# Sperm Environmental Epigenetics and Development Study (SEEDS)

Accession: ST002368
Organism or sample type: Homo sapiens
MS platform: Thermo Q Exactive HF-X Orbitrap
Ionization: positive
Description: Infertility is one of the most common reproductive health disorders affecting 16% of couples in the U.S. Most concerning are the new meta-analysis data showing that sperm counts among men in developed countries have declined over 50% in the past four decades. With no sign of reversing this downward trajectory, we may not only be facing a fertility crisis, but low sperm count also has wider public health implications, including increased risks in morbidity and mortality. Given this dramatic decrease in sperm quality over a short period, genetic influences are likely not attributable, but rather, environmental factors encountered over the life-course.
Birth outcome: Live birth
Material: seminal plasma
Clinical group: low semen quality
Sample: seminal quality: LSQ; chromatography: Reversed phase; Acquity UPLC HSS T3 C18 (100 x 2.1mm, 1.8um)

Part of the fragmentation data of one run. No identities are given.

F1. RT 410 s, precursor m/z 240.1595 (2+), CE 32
Very strong (>50%): m/z 199.1463
Strong (15-50%): m/z 81.0703	84.0815	99.0811	164.1077	181.9174	199.6500	200.1553	216.2483	222.1509	226.0493	227.0248	229.0007	231.1526	363.2299
Medium (4-15%): m/z 55.0548	86.0971	112.5895	208.1541	222.6479	242.0415

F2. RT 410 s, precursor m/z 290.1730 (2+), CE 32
Very strong (>50%): m/z 218.8692	273.6237
Strong (15-50%): m/z 55.0545	81.0697	110.0717	114.1034	134.0466	201.1122	230.0724	237.1667	240.1520	248.6660	258.1625	264.6191	267.1728	272.1641	274.1244	274.6176	281.1669	281.6741	417.3122

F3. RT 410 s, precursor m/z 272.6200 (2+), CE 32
Very strong (>50%): m/z 110.0714	156.0769	213.0976	272.6201	297.1848
Strong (15-50%): m/z 122.0711	167.0924	195.0871	263.6160	264.1487	315.1945
Medium (4-15%): m/z 81.0703	150.0665	178.0610	201.1291	235.6371	255.1387	258.9020	279.1725	281.6251	389.1584	470.2618

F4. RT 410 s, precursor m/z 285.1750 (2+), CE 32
Very strong (>50%): m/z 60.0446	95.0854	258.1621	267.1672	276.1698	463.3193
Strong (15-50%): m/z 81.0696	85.0288	86.0973	156.0744	170.7817	275.6761	418.2740

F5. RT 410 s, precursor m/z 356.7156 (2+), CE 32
Very strong (>50%): m/z 86.0966	129.1023
Strong (15-50%): m/z 72.0807	84.0446	84.0810	148.0612	197.1287	242.1859	247.1292	375.2281
Medium (4-15%): m/z 102.0552	110.0716	129.0663	130.0504	228.1684	289.1726	304.6813	359.6621	376.2222	443.1569	446.7869	488.3085

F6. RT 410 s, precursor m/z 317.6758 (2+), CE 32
Very strong (>50%): m/z 110.0716	136.0759	156.0780	301.1298
Strong (15-50%): m/z 84.0443	201.1285	221.1026	249.0983	256.1176	267.1103	297.1870	299.2017	315.1983

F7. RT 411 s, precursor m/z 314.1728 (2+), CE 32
Very strong (>50%): m/z 291.1703	314.1734
Strong (15-50%): m/z 119.0493	123.0442	147.0442	165.0546	268.1676	291.6719	308.2220
Medium (4-15%): m/z 91.0545	107.0492	110.0716	136.0764	222.1622	268.6686	300.0641	309.2247	417.2870	463.2886
Weak (<4%): m/z 131.0856	194.1178	322.2372

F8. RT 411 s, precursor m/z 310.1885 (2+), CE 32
Very strong (>50%): m/z 287.1862	310.1893
Strong (15-50%): m/z 110.0716	255.1783	264.1833	278.1809	287.6877
Medium (4-15%): m/z 227.1456	246.1747	255.6783	264.6851	269.1750	278.6799	301.1837	301.6854
Weak (<4%): m/z 109.0639	156.0766	246.6730	269.6755	288.1916	400.2849	464.2971

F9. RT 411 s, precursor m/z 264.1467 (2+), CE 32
Very strong (>50%): m/z 110.0715	156.0770	213.0972
Strong (15-50%): m/z 122.0708	167.0919	178.0609	195.0872	246.1565	297.1847	315.1955
Medium (4-15%): m/z 93.0697	131.0861	143.0854	150.0668	186.1354	201.1303	206.1252	214.1002	228.1480	235.6361	279.1747	298.1890

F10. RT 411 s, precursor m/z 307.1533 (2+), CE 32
Very strong (>50%): m/z 226.1572	235.1619	275.1453	284.1506	307.1547
Strong (15-50%): m/z 110.0714	178.1280	184.1284	226.6585	235.6641	249.1592	258.1648	275.6487	284.6536	298.1486
Medium (4-15%): m/z 83.0602	109.0639	249.6627	258.6688	267.1708	298.6508	360.2593

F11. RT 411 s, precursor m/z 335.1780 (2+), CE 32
Very strong (>50%): m/z 136.0761	156.0771
Strong (15-50%): m/z 110.0711	261.0638	297.1859	301.1302	315.1937	317.1632	317.6689	319.1404	470.2635
Medium (4-15%): m/z 91.0543	119.0492	147.0445	185.0968	279.1759	302.1205	308.1638	316.2002	326.1743	333.2062	488.2730

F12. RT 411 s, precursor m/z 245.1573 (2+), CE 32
Very strong (>50%): m/z 245.1544
Strong (15-50%): m/z 185.1323	227.1438
Medium (4-15%): m/z 105.0703	143.0862	145.1026	147.0804	157.1013	169.1013	183.1167	187.1120	199.1484	203.1439	209.1333
Weak (<4%): m/z 81.0703	113.0348	129.0700	131.0865	133.0655	159.1173	183.9130	236.1516

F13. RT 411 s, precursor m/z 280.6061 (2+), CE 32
Very strong (>50%): m/z 245.1543	299.0619
Strong (15-50%): m/z 145.1015	185.1319	205.1231	262.5968	263.1638	271.6014	283.0302
Medium (4-15%): m/z 81.0701	95.0856	105.0708	107.0861	110.0719	121.0657	159.1167	187.1129	203.1443	217.1579	227.1453	235.1691	265.0209

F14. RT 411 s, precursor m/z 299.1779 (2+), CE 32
Very strong (>50%): m/z 245.1544	267.1422	281.0538	301.0595
Strong (15-50%): m/z 95.0858	110.0709	111.0803	185.1329	205.1234	227.1405	263.1647	267.6442	281.1680	283.0406	285.0267	290.1441
Medium (4-15%): m/z 134.0447	145.1015	187.1124	258.1645	272.1622	281.6685

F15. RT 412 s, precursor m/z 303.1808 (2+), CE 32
Very strong (>50%): m/z 271.1722	280.1782	303.1822
Strong (15-50%): m/z 110.0713	248.1702	248.6696	257.1758	270.6594	271.6712	280.6804	294.1760
Medium (4-15%): m/z 109.0639	130.0655	159.0912	160.0961	188.0699	189.0714	239.1648	257.6767	262.1665	268.1417	386.2692

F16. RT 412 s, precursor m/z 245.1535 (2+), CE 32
Very strong (>50%): m/z 245.1540
Strong (15-50%): m/z 185.1324	227.1430
Medium (4-15%): m/z 105.0696	131.0853	143.0855	145.1023	147.0806	157.1018	183.1168	187.1121	199.1485	209.1323
Weak (<4%): m/z 81.0701	93.0701	121.0649	129.0697	159.1171	163.0753	169.1013	203.1435	236.1520

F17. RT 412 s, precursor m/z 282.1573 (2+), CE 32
Very strong (>50%): m/z 110.0717	156.0766	195.0871	213.0987	246.1588	264.1606	300.0632
Strong (15-50%): m/z 122.0718	167.0928	228.1476	253.8823	297.1863	315.1951
Medium (4-15%): m/z 72.0805	81.0701	119.6372	178.0621	179.8814	272.6181	282.1614	285.0118	301.0605

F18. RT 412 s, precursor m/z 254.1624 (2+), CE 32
Very strong (>50%): m/z 81.0699	99.0804	114.1029	236.1525
Strong (15-50%): m/z 72.0806	167.1181	214.1579	223.1623	236.6554	245.1568	288.1947	347.2449
Medium (4-15%): m/z 70.0650	79.0545	145.0868	158.1131	161.1204	180.1073	187.1149	196.1201	223.6645	245.6572

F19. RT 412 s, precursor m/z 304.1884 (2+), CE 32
Very strong (>50%): m/z 248.6712	271.6742	280.6798	295.7126
Strong (15-50%): m/z 58.0655	84.0808	110.0718	112.1124	249.1679	257.6779	272.1711	281.1811	294.6767	296.2148
Medium (4-15%): m/z 72.0806	98.0962	218.8660	239.6657	258.1791	264.7117	286.7078	479.3092

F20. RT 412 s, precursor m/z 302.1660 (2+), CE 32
Very strong (>50%): m/z 130.0653	159.0919	188.0708	270.1584
Strong (15-50%): m/z 86.0964	146.0602	268.1401	269.1257	270.6601
Medium (4-15%): m/z 70.0653	84.0444	112.0868	132.0810	170.0610	187.0859	205.0971	240.1449	251.1144	284.1551	286.1505	353.2298	381.2242

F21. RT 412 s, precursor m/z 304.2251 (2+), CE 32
Very strong (>50%): m/z 248.6725	271.6741	280.6807	295.7139
Strong (15-50%): m/z 58.0655	84.0811	110.0714	112.1124	257.6767	272.1726	281.1812	286.7095	294.6773	296.2180
Medium (4-15%): m/z 72.0805	98.0963	239.6670	249.1708	258.1780	264.7097	295.2206	479.3107

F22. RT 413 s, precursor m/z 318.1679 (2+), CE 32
Very strong (>50%): m/z 110.0713	156.0773	249.0987	267.1089
Strong (15-50%): m/z 84.0441	85.0280	176.0823	221.1034	297.1847	315.1964	333.2058
Medium (4-15%): m/z 84.0808	102.0549	201.1253	250.0993	267.1702	279.1744	285.1136	290.1702	291.1550	300.1604	300.6551

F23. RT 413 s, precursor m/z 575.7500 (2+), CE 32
Very strong (>50%): m/z 110.0714
Strong (15-50%): m/z 209.1396	512.2768	530.2905	558.2806	575.7548
Medium (4-15%): m/z 83.0601	84.0444	84.0808	86.0968	95.0602	101.0709	120.0808	129.1025	136.0762	156.0768	164.1180	201.1236	237.1324	238.1537	473.7054	532.3036

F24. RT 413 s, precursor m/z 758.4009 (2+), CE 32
Very strong (>50%): m/z 110.0715	129.1023
Strong (15-50%): m/z 106.0497	110.0866	129.0668	157.0610	175.0713	193.0827	216.0976	319.1408	444.2829	462.2961	732.1323	749.8747	750.3660	753.8649	754.1140	843.4273	871.4044	871.8997	905.4423	1000.4722

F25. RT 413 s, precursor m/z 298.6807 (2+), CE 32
Very strong (>50%): m/z 281.0522	281.1667	301.0591
Strong (15-50%): m/z 81.0699	87.0553	95.0854	99.0807	218.6503	227.6561	241.6532	245.1526	258.1652	272.1599	282.0516	283.0442	284.0305	285.0250	290.1721	481.3260
Medium (4-15%): m/z 88.0392	263.1613	265.0192

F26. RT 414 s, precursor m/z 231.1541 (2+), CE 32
Very strong (>50%): m/z 199.1463	214.1695
Strong (15-50%): m/z 72.0809	84.0809	150.1101	157.1183	164.1067	199.6476	208.1517	223.1746	391.2953
Medium (4-15%): m/z 55.0546	112.1124	143.1021	148.1123	155.1028	178.1227	190.1411	205.1643	217.0318	222.1497	343.2422

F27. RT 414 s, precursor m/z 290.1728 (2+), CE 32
Very strong (>50%): m/z 218.8659	227.1658	241.1606	272.1634	281.1689
Strong (15-50%): m/z 55.0550	70.0650	81.0703	84.0808	88.0398	95.0848	99.0802	114.1022	134.0444	201.1113	227.6659	232.1568	241.6588	249.1603	250.1645	258.1653	270.1098

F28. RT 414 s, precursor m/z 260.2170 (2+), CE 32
Very strong (>50%): m/z 85.0285	201.6595
Strong (15-50%): m/z 58.0656	84.0808	112.1124	168.9256	183.9124	185.9279	201.1124	203.9399	210.1736	213.9602	227.9389	231.9688	251.7041
Medium (4-15%): m/z 83.0855	186.9363	202.1622	213.9223	252.2056	291.2078	391.3010

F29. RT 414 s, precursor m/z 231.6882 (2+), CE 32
Very strong (>50%): m/z 72.0809	199.1464	214.1696	391.2956
Strong (15-50%): m/z 84.0809	85.0286	148.1122	150.1094	157.1180	164.1060	183.9120	199.6478	208.1511	214.6710	223.1748
Medium (4-15%): m/z 55.0547	112.1121	143.1025	205.1644	217.0343	343.2406	392.2968

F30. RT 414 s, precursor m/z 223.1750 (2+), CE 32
Very strong (>50%): m/z 225.0429
Medium (4-15%): m/z 207.0322	214.1695	226.0429	227.0219
Weak (<4%): m/z 84.0810	148.1120	157.1176	205.1638	209.0117	214.6715	223.1729	225.0876	225.1205

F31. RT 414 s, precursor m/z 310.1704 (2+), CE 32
Very strong (>50%): m/z 287.1680	310.1702
Strong (15-50%): m/z 85.0285	110.0715	130.0505	204.6361	287.6694
Medium (4-15%): m/z 84.0445	109.0638	156.0771	185.0954	195.6298	205.1363	222.1557	227.6410	246.1542	255.1599	264.1667	269.1584	278.1643	334.2381	408.2625

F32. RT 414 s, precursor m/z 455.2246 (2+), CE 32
Very strong (>50%): m/z 84.0446	86.0964	101.0710	110.0712	132.1022	164.0815
Strong (15-50%): m/z 72.0811	84.0812	129.1017	153.0666	233.6303	243.1315	316.6463	334.1756

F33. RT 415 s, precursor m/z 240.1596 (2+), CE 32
Very strong (>50%): m/z 199.1474
Strong (15-50%): m/z 81.0702	84.0811	99.0808	164.1074	181.9182	199.6468	208.1532	222.1517	226.0491	227.0241	229.0045	242.0377
Medium (4-15%): m/z 55.0547	72.2711	104.9641	208.6526	215.7810	222.6514	302.7780	363.2319

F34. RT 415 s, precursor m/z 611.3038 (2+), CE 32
Very strong (>50%): m/z 611.3087
Strong (15-50%): m/z 86.0961	110.0712	734.3885
Medium (4-15%): m/z 101.0707	120.0802	129.1035	136.0758	187.1074	201.1232	239.1497	460.2794	544.7872	545.2873	553.7826	554.2924	602.2961	602.7964	607.2915	691.7055	697.3922
Weak (<4%): m/z 88.0387

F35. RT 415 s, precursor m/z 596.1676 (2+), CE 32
Very strong (>50%): m/z 110.0715
Strong (15-50%): m/z 84.0445	84.0808	86.0964	129.1024
Medium (4-15%): m/z 101.0709	102.0551	115.0504	120.0812	130.0495	136.0754	148.0603	157.0606	159.0937	195.0866	202.0814	216.1339	552.3138	589.9697	590.2884	590.6228	591.2756

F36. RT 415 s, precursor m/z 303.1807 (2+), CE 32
Very strong (>50%): m/z 110.0706	252.1634	275.1671	288.9270
Strong (15-50%): m/z 63.0950	65.8350	69.0704	84.0808	112.1109	118.0455	136.3311	216.8702	217.8696	220.1605	243.1658	270.9193	271.1644	279.6664	280.1747	280.6707	393.1510

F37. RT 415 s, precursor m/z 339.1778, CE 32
Very strong (>50%): m/z 339.1799
Strong (15-50%): m/z 321.1639
Medium (4-15%): m/z 84.0808	110.0712

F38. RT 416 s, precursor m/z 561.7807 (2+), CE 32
Very strong (>50%): m/z 84.0445	110.0714
Strong (15-50%): m/z 84.0809	86.0963	101.0707	102.0544	113.0716	120.0814	129.1024	130.0510	136.0755	147.0752	156.0775	212.1396	240.1360	355.1636	477.2421	641.3539	669.3246	883.4132
Medium (4-15%): m/z 337.1544	577.3220

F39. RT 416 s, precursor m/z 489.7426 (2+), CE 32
Very strong (>50%): m/z 446.3017
Strong (15-50%): m/z 88.0394	110.0715
Medium (4-15%): m/z 84.0445	84.0806	86.0963	95.0606	101.0705	120.0808	129.1030	133.0620	201.1241	244.0939	315.1986	316.2028	428.2870	445.2890	460.2837	472.2281	481.2382	489.7427	718.3730

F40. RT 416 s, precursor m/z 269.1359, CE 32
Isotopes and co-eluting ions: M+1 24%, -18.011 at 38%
Very strong (>50%): m/z 181.0838	269.1398
Strong (15-50%): m/z 123.0420
Medium (4-15%): m/z 84.0813	84.9598	225.1363

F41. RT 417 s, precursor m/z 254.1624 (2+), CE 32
Very strong (>50%): m/z 81.0700	99.0806	114.1028
Strong (15-50%): m/z 236.1519	245.1572	288.1958	347.2456
Medium (4-15%): m/z 55.0546	70.0654	72.0808	79.0543	97.0761	158.1143	187.1156	196.1192	214.1574	223.1622	227.1446	234.1485	236.6527	240.9375	289.1973

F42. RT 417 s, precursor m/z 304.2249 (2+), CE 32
Very strong (>50%): m/z 84.0445	304.2234	479.3127
Strong (15-50%): m/z 84.0809	85.0285	112.1125	130.0503	255.1534	264.1595	287.1606	295.7119	434.2932
Medium (4-15%): m/z 58.0657	218.8680	232.1524	241.1568	286.7083	295.2214	296.2159	398.2716	415.2981	461.3043

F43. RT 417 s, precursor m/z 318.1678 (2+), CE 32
Very strong (>50%): m/z 72.0814	110.0715	156.0770	267.1726
Strong (15-50%): m/z 62.5697	66.6039	81.0693	84.0444	85.0284	102.0555	172.5888	188.0717	205.0974	220.8858	227.1944	249.0979	267.1114	297.1832	309.6856	315.1925	374.2612	437.2388

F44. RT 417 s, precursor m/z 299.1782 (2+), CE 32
Very strong (>50%): m/z 72.0809	301.0593
Strong (15-50%): m/z 226.5944	281.0512	283.0400	369.1443	498.1859
Medium (4-15%): m/z 55.0546	84.0450	154.0589	167.5636	176.5693	225.0561	227.0974	249.5996	265.0218	281.1695	285.0292	301.1298	324.1214	351.1316	499.2006

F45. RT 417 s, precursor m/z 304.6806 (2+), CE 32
Very strong (>50%): m/z 84.0444	287.1613	479.3108
Strong (15-50%): m/z 58.0654	84.0810	85.0285	112.1121	130.0499	218.8663	255.1541	264.1595	295.7105	296.2209	434.2880	461.3029	480.3179
Medium (4-15%): m/z 220.8846	232.1526	264.6612	287.6633	398.2720	415.2936

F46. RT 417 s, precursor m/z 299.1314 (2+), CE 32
Very strong (>50%): m/z 72.0809	299.1331
Strong (15-50%): m/z 226.5947	281.0504	301.0593	498.1880
Medium (4-15%): m/z 55.0547	163.0623	227.0976	249.5960	281.1703	283.0427	285.0252	351.1327	369.1468	499.1946
Weak (<4%): m/z 84.0444	154.0580	167.5626	240.5921	265.0203	267.0145

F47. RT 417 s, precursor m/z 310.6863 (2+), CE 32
Very strong (>50%): m/z 130.0502	287.6819	310.6861
Strong (15-50%): m/z 84.0444	110.0715	233.1646	247.1609	256.1664	270.1648	288.1853
Medium (4-15%): m/z 72.0808	85.0284	156.0769	219.1677	233.6669	256.6680	264.6807	287.1677	293.1675	296.9107	336.2573	456.2803

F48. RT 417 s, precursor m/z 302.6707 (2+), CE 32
Very strong (>50%): m/z 279.6682	302.6717
Strong (15-50%): m/z 110.0711	227.1488	248.1519	248.6615	249.1610	257.1584	257.6728	271.1553	280.1662
Medium (4-15%): m/z 81.0704	87.0552	218.1443	219.1495	239.1469	258.1731	262.1499	270.6636	280.6702	285.1559	288.9315

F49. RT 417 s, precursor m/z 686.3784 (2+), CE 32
Very strong (>50%): m/z 101.0710	110.0713	129.1022	185.1643	460.2530
Strong (15-50%): m/z 130.0498	136.0756	147.0766	212.1025	213.0867	213.1597	226.1177	243.1438	259.0919	275.1710	341.2198	389.2172	559.3227	571.2958	826.7444	1031.5842	1159.5945

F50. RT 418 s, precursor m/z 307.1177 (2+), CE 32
Very strong (>50%): m/z 72.0810
Strong (15-50%): m/z 84.0444	118.0856	234.5807	339.1098	367.1100	385.1156	496.1511
Medium (4-15%): m/z 102.0554	120.0813	171.0486	216.2753	220.5832	243.2186	248.5773	255.1122	267.0533	322.0877	368.1039	497.1472	514.1598	601.9006

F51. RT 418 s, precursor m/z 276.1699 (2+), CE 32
Very strong (>50%): m/z 84.0810	95.0858	235.1572	244.1620	252.6666
Strong (15-50%): m/z 55.0550	110.0719	206.6638	220.6591	221.1614	229.6628	235.6604	243.6639	244.6673	253.1671	276.1684	461.2665
Medium (4-15%): m/z 81.0707	93.0696	99.0804	112.1130	212.1539

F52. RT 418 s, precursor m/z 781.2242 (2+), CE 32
Very strong (>50%): m/z 781.2147
Strong (15-50%): m/z 1539.4205
Medium (4-15%): m/z 110.0715	1540.4231	1541.4086
Weak (<4%): m/z 120.0793	129.1023	136.0764	147.0763	156.0777	171.0368	175.5171	195.3232	195.4159	195.4502	209.1380	450.9400	763.0457	1521.4236	1522.4089	1523.4104	1538.6086

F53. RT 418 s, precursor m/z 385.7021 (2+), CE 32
Very strong (>50%): m/z 74.0600	110.0711	367.6929
Strong (15-50%): m/z 56.0495	71.5278	84.0442	89.0595	103.0394	133.0860	136.0764	156.0771	181.0099	211.5292	261.6771	315.1957	361.9140	362.6887	376.6945	385.7050	460.2836	506.2853	651.3353

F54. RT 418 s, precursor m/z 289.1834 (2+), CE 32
Very strong (>50%): m/z 266.1812	289.1816
Strong (15-50%): m/z 243.1796	266.6825
Medium (4-15%): m/z 63.2689	69.0698	81.0690	84.0805	88.0383	110.0709	156.0749	181.6094	216.3132	234.1758	242.9245	243.6797	272.6163	280.1667	308.2135	389.1671	393.6549	417.2932

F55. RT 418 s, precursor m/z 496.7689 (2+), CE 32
Very strong (>50%): m/z 84.0811	86.0964	110.0717	201.1229	393.2712
Strong (15-50%): m/z 70.0652	72.0810	84.0447	88.0397	120.0820	129.1025	156.0761	257.1866	275.1940	306.1710	392.2419	419.8535	434.2549	435.2833	585.3273	585.6672
Medium (4-15%): m/z 226.1197

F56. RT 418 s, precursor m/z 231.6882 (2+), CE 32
Very strong (>50%): m/z 199.1462
Strong (15-50%): m/z 72.0808	81.0700	84.0809	85.0285	133.0610	143.0713	150.1107	164.1076	183.9119	199.6477	208.1509	214.1690	217.0347	217.9545	223.1767	391.2961
Medium (4-15%): m/z 143.1016	173.0807	199.0226	199.9444	201.9236

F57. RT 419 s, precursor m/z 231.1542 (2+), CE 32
Very strong (>50%): m/z 199.1460
Strong (15-50%): m/z 72.0809	84.0810	150.1101	164.1067	199.0226	199.6479	214.1698	217.0327	223.1745	391.2954
Medium (4-15%): m/z 81.0699	84.9600	143.1028	157.1175	170.9141	183.9126	188.9250	198.9846	203.0154	208.1518	222.1514

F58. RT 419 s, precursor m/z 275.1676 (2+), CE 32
Very strong (>50%): m/z 252.1654	275.1688
Strong (15-50%): m/z 110.0716	206.1595	220.1571	229.1624	243.1604	252.6665
Medium (4-15%): m/z 206.6589	214.1566	220.6591	229.6624	243.6637	260.9023	266.1640
Weak (<4%): m/z 165.1211	172.1297	191.6461	200.1594	214.6577	234.1546	257.1848

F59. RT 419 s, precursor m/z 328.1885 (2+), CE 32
Very strong (>50%): m/z 305.1859	328.1891
Strong (15-50%): m/z 110.0713	273.1783	282.1830	296.1805	305.6870
Medium (4-15%): m/z 103.0540	255.1663	264.1732	264.6706	273.6761	282.6856	296.6782	319.1830	319.6816
Weak (<4%): m/z 85.0280	105.0703	120.0805	131.0497	156.0766	250.1753

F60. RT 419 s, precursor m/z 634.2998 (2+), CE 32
Very strong (>50%): m/z 110.0714	612.3049	612.8041
Strong (15-50%): m/z 212.1399	240.1351	599.3051	984.4714
Medium (4-15%): m/z 113.0710	129.1026	201.1251	243.1096	442.2719	460.2798	559.7827	582.2720	603.3017	603.7919	616.3256	617.3153	756.3600	885.4022	985.4672

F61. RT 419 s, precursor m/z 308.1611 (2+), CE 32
Very strong (>50%): m/z 110.0717	227.1647	236.1697	276.1538	285.1583	308.1617
Strong (15-50%): m/z 156.0772	213.1683	218.1609	221.1046	227.6651	236.6735	249.0983	250.1668	266.1257	267.1076	276.6585	285.6616	297.1861	299.1570	299.6616
Medium (4-15%): m/z 259.1750

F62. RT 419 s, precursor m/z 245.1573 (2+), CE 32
Very strong (>50%): m/z 113.0342	120.0808	183.9126
Strong (15-50%): m/z 70.0652	81.0701	84.9599	104.1069	114.1036	164.9001	187.1212	199.9442	201.9234	202.8741	212.9480	213.1118	213.9587	217.9541	218.8698	220.8834	231.0466	231.9696	236.1520

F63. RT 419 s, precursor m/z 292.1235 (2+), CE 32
Very strong (>50%): m/z 72.0811	197.5929
Strong (15-50%): m/z 184.5832	206.5980	219.8687	233.5845	261.8896	277.9207	440.1750	484.1689
Medium (4-15%): m/z 75.6365	149.6406
